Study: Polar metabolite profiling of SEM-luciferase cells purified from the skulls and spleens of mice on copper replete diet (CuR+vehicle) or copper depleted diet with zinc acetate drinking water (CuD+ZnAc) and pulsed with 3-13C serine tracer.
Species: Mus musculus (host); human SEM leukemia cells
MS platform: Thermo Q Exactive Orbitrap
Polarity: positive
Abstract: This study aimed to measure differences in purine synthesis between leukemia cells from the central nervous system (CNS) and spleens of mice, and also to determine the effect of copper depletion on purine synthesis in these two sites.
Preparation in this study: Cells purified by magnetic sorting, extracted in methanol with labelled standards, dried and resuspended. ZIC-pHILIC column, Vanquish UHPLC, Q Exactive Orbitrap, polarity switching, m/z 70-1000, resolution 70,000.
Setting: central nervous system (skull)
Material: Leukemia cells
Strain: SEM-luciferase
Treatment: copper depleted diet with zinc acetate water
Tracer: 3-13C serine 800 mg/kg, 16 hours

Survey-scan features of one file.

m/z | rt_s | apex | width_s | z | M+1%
74.096 | 4 | 3.5e7 | 25 | - | -
124.086 | 17 | 6.4e6 | 5 | - | -
74.096 | 30 | 2.4e7 | 13 | - | -
124.086 | 30 | 3.0e6 | 11 | - | -
74.096 | 38 | 2.2e7 | 6 | - | -
98.071 | 59 | 1.9e6 | 8 | - | -
128.953 | 63 | 3.6e6 | 96 | - | -
85.076 | 63 | 1.4e6 | 7 | - | -
74.096 | 69 | 2.2e7 | 18 | - | -
85.076 | 76 | 1.5e6 | 6 | - | -
74.096 | 77 | 1.8e7 | 19 | - | -
98.071 | 82 | 1.6e6 | 6 | - | -
112.086 | 87 | 2.4e6 | 4 | - | -
73.076 | 87 | 1.9e6 | 5 | - | -
73.076 | 99 | 2.8e6 | 5 | - | -
112.086 | 99 | 2.3e6 | 5 | - | -
124.086 | 100 | 1.1e7 | 7 | - | -
836.515 | 100 | 2.0e6 | 10 | 1 | 59
98.071 | 100 | 1.9e6 | 7 | - | -
85.076 | 100 | 1.8e6 | 5 | - | -
904.562 | 101 | 5.4e6 | 12 | 1 | 53
790.530 | 101 | 2.8e6 | 9 | 1 | 48
627.500 | 101 | 2.1e6 | 10 | 1 | 44
788.513 | 101 | 2.1e6 | 9 | 1 | 53
812.513 | 101 | 1.7e6 | 9 | 1 | 55
768.521 | 103 | 4.9e6 | 32 | 1 | 50
752.526 | 103 | 3.1e6 | 32 | 1 | 45
724.494 | 103 | 1.9e6 | 31 | 1 | 52
836.585 | 105 | 5.3e6 | 23 | 1 | 45
834.568 | 106 | 5.7e6 | 24 | 1 | 53
814.599 | 106 | 3.3e6 | 28 | 1 | 44
838.600 | 106 | 2.2e6 | 23 | 1 | 50
760.552 | 107 | 6.7e7 | 23 | 1 | 48
786.568 | 107 | 5.0e7 | 24 | 1 | 49
810.568 | 107 | 3.1e7 | 24 | 1 | 53
758.537 | 107 | 2.7e7 | 23 | 1 | 48
788.583 | 107 | 2.7e7 | 24 | 1 | 45
782.537 | 107 | 2.5e7 | 24 | 1 | 53
784.552 | 107 | 2.3e7 | 24 | 1 | 48
808.553 | 107 | 1.8e7 | 24 | 1 | 55
733.523 | 107 | 1.1e7 | 23 | 1 | 43
806.537 | 107 | 7.1e6 | 24 | 1 | 57
832.553 | 107 | 6.0e6 | 23 | 1 | 51
768.558 | 107 | 4.0e6 | 24 | 1 | 51
796.588 | 107 | 3.9e6 | 28 | - | -
756.521 | 107 | 3.4e6 | 23 | 1 | 44
794.573 | 107 | 2.5e6 | 24 | 1 | 60
766.505 | 107 | 2.2e6 | 33 | 1 | 53
84.508 | 107 | 2.2e6 | 10 | - | -
830.537 | 107 | 2.1e6 | 28 | 1 | 43
744.520 | 107 | 2.0e6 | 33 | - | -
707.507 | 107 | 1.8e6 | 20 | - | -
780.521 | 107 | 1.7e6 | 32 | - | -
772.589 | 107 | 1.7e6 | 23 | 1 | 47
87.399 | 107 | 1.6e6 | 23 | - | -
84.507 | 107 | 1.6e6 | 10 | - | -
442.011 | 108 | 4.0e6 | 16 | 1 | 17
705.549 | 108 | 2.2e6 | 19 | - | -
718.540 | 108 | 1.9e6 | 23 | 1 | 53
446.966 | 108 | 1.9e6 | 22 | - | -
421.294 | 111 | 1.3e7 | 20 | 1 | 24
449.322 | 111 | 1.0e7 | 20 | 1 | 29
311.173 | 111 | 4.8e6 | 16 | 1 | 20
356.226 | 111 | 4.0e6 | 15 | 1 | 22
730.504 | 111 | 2.2e6 | 21 | 1 | 45
473.980 | 111 | 2.1e6 | 22 | - | -
732.520 | 112 | 2.3e7 | 26 | - | -
393.266 | 112 | 2.2e7 | 20 | 1 | 23
703.541 | 112 | 1.6e7 | 19 | 1 | 47
376.240 | 112 | 1.0e7 | 21 | 1 | 23
434.287 | 112 | 3.9e6 | 21 | 1 | 22
706.504 | 112 | 3.6e6 | 21 | - | -
468.945 | 112 | 3.4e6 | 29 | - | -
557.161 | 112 | 3.1e6 | 22 | 1 | 35
746.572 | 112 | 3.0e6 | 23 | - | -
701.525 | 112 | 2.1e6 | 18 | 1 | 49
746.534 | 112 | 2.0e6 | 25 | 1 | 38
744.556 | 112 | 1.9e6 | 22 | - | -
797.592 | 112 | 1.9e6 | 23 | - | -
124.086 | 116 | 7.2e6 | 7 | - | -
74.096 | 118 | 1.5e7 | 18 | - | -
357.219 | 118 | 1.4e6 | 17 | - | -
358.184 | 121 | 4.6e6 | 20 | 1 | 28
289.239 | 122 | 3.9e6 | 14 | 1 | 21
524.337 | 122 | 3.9e6 | 22 | 1 | 29
496.309 | 122 | 3.3e6 | 17 | 1 | 26
400.320 | 122 | 3.1e6 | 18 | 1 | 28
264.071 | 122 | 2.5e6 | 15 | 1 | 16
149.059 | 122 | 2.0e6 | 21 | - | -
696.404 | 122 | 1.8e6 | 17 | 1 | 39
736.399 | 122 | 1.5e6 | 15 | 1 | 35
459.041 | 123 | 3.2e6 | 10 | 1 | 22
692.372 | 123 | 2.6e6 | 16 | 1 | 34
302.232 | 123 | 2.1e6 | 16 | 1 | 15
226.177 | 124 | 1.6e7 | 15 | 1 | 13
520.299 | 124 | 1.3e7 | 13 | 1 | 25
476.277 | 124 | 1.2e7 | 15 | - | -
244.184 | 124 | 1.1e7 | 15 | 1 | 12
564.325 | 124 | 1.0e7 | 15 | 1 | 26
608.350 | 124 | 7.2e6 | 15 | 1 | 28
